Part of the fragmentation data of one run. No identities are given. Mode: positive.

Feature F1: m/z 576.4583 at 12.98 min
74.0465:1 98.0008:1 164.8766:1 201.1775:1 296.1677:1 315.7813:1 334.2336:14 348.2485:3 352.2478:1 357.8480:1 395.1361:1 411.8874:1 519.4368:1 576.4614:100

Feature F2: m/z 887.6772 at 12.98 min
50.9147:4 78.0811:5 166.8644:6 172.2116:4 239.2020:4 241.9164:4 334.7543:4 548.2301:10 549.2385:14 585.6619:5 609.2593:7 838.4888:5 885.2027:4 887.6718:100

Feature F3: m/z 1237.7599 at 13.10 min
629.3694:56 630.3728:100 631.3762:49

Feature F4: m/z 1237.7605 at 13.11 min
453.5337:3 629.3685:54 630.3721:100 631.3759:51

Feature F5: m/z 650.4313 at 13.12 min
397.1544:12 467.2320:55 537.3096:100

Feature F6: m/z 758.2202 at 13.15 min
91.0566:15 149.0439:22 167.0544:37 221.0833:14 225.0416:24 239.0936:30 281.0494:21 285.0083:11 299.0600:100 341.0156:11 344.9744:15 355.0683:23 359.0264:66 415.0344:22

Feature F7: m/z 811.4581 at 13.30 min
270.9842:21 273.1779:9 285.2418:3 301.2098:6 329.0255:9 335.2525:3 555.2170:91 556.2210:8 583.2484:86 584.2534:7 811.4557:100

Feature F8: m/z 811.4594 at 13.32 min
230.9934:3 270.9847:23 273.1785:9 288.9959:3 301.2103:9 329.0259:11 555.2179:91 556.2216:21 583.2492:93 584.2525:20 811.4568:100

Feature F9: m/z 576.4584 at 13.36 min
82.0601:1 83.9645:1 91.8933:1 93.0569:1 97.9923:1 228.1170:1 229.7431:1 318.1959:1 332.2454:1 334.2336:10 339.6516:1 348.2491:13 522.9446:1 576.4601:100

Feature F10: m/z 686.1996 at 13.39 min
91.0566:40 149.0439:18 167.0542:32 221.0830:22 225.0416:37 239.0938:42 285.0077:21 299.0602:21 341.0150:19 355.0677:33 357.0657:39 359.0261:91 360.0263:45 361.0240:100

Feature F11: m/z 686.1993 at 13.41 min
91.0567:37 149.0440:21 167.0545:31 221.0830:22 225.0418:37 239.0937:39 285.0081:19 299.0596:21 343.0144:17 355.0678:34 357.0659:44 359.0264:80 360.0270:50 361.0244:100

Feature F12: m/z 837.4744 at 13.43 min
270.9848:18 288.9948:4 299.1939:9 301.2085:7 329.0268:11 555.2173:22 575.4056:3 581.2332:48 583.2487:90 584.2518:8 609.2616:11 837.4714:100

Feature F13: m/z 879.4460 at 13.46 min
213.8198:3 232.9461:3 270.9848:7 286.9139:3 329.0245:5 345.0207:9 425.3217:3 529.6252:3 555.2159:36 583.2485:37 603.2089:4 736.3815:3 811.4557:100 872.3444:3

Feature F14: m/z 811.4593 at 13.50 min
270.9845:22 273.1786:9 288.9942:4 301.2094:9 329.0258:12 555.2174:93 556.2212:23 583.2489:94 584.2518:26 811.4559:100

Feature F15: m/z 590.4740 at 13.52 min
51.9475:2 62.0080:1 125.0785:2 133.0850:2 141.9613:1 165.9975:1 171.9860:2 183.9378:1 325.2007:2 348.2481:18 411.7520:2 531.8887:2 590.4780:100

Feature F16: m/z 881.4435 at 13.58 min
270.9843:29 288.9950:6 321.1785:16 323.1945:17 329.0265:16 603.2175:100 604.2216:10 605.2333:74 606.2383:8 813.4474:5 881.4413:64

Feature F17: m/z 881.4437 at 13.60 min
270.9844:27 321.1767:11 323.1941:18 329.0255:13 587.8799:4 603.2172:100 604.2193:9 605.2332:75 813.4526:9 881.4402:74

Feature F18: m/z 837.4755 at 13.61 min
241.0053:3 251.8430:3 270.9845:17 299.1935:8 301.2081:9 327.2234:3 329.0245:11 555.2188:17 581.2320:56 583.2485:85 609.2571:7 659.4010:3 721.9401:3 837.4708:100

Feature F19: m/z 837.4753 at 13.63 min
95.0288:2 230.9913:3 270.9840:19 288.9939:4 299.1948:9 301.2079:6 329.0242:6 429.2949:3 555.2177:13 581.2329:51 583.2487:76 609.2552:7 698.2402:2 837.4720:100

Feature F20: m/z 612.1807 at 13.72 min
91.0566:28 149.0440:13 167.0544:20 221.0831:17 239.0936:37 241.0906:17 285.0076:30 287.0055:25 299.0597:31 301.0576:27 355.0677:53 356.0680:37 357.0657:100 420.9900:14

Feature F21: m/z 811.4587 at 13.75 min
230.9914:4 270.9844:23 273.1776:11 301.2086:11 329.0261:12 555.2174:99 556.2216:13 583.2486:100 584.2531:13 811.4559:91

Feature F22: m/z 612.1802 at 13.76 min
91.0566:23 149.0440:17 167.0544:16 239.0935:36 241.0910:20 285.0074:28 287.0072:26 299.0613:30 300.0601:16 301.0566:27 355.0670:63 356.0674:36 357.0658:100 420.9874:20

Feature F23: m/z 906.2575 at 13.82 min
149.0441:19 167.0545:31 221.0831:29 225.0417:37 239.0936:58 281.0500:12 285.0084:30 299.0599:69 341.0156:17 344.9741:11 355.0677:74 359.0265:100 418.9934:11 429.0848:12

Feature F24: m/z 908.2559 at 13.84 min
149.0435:35 167.0545:45 221.0833:37 225.0416:47 239.0936:79 285.0081:34 299.0601:81 300.0600:32 355.0682:75 356.0675:38 357.0659:42 359.0264:100 360.0260:43 361.0238:49

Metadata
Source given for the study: environmental samples
MS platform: LTQ Orbitrap Elite
Material: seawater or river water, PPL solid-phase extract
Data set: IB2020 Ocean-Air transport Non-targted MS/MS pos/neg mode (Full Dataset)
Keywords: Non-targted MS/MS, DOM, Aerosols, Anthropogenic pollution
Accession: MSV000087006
